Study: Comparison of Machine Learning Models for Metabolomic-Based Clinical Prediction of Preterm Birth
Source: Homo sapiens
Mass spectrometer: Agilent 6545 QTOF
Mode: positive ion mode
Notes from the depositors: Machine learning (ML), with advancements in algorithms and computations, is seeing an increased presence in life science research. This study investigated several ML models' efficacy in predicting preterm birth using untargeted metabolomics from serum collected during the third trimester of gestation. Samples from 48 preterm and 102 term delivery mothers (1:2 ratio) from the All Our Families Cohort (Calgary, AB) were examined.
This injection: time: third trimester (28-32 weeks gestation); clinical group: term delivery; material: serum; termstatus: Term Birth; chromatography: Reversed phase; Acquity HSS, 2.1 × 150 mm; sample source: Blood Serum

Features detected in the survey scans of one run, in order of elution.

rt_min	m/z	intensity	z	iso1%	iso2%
6.67	241.177	1.5e3	-	-	-
6.67	269.113	6.1e2	-	-	-
6.67	397.145	5.8e2	-	-	-
6.67	653.406	2.6e3	-	-	-
6.67	610.383	8.0e2	-	-	-
6.69	355.135	2.0e3	1	19	-
6.69	331.150	1.7e3	-	-	-
6.69	311.145	9.3e2	-	-	-
6.69	313.161	1.5e3	-	-	-
6.71	183.101	8.0e2	-	-	-
6.71	654.409	7.6e2	-	-	-
6.71	375.233	1.7e3	1	20	-
6.71	160.956	8.2e2	-	-	-
6.72	360.211	1.5e3	-	-	-
6.73	271.114	1.2e3	-	-	-
6.73	356.278	9.1e2	-	-	-
6.74	295.150	2.3e3	1	20	-
6.74	382.223	2.2e3	-	-	-
6.74	697.432	1.5e3	-	-	-
6.74	247.130	7.1e2	-	-	-
6.75	327.176	1.7e3	-	-	-
6.75	269.171	7.0e2	-	-	-
6.76	208.133	1.1e3	-	-	-
6.76	301.161	8.1e2	-	-	-
6.76	406.218	1.7e3	-	-	-
6.76	340.210	1.1e3	-	-	-
6.77	382.725	8.4e2	2	32	-
6.77	297.130	3.7e3	1	16	-
6.77	261.108	1.3e3	-	-	-
6.77	419.259	1.1e3	-	-	-
6.77	404.739	7.7e2	2	37	-
6.78	741.458	8.5e2	-	-	-
6.78	323.181	7.4e2	-	-	-
6.78	227.125	7.1e2	-	-	-
6.79	404.237	1.8e3	-	-	-
6.79	158.153	1.1e3	-	-	-
6.79	142.122	6.1e2	-	-	-
6.80	443.187	2.6e3	1	21	-
6.80	237.109	1.5e3	-	-	-
6.80	334.236	1.0e3	-	-	-
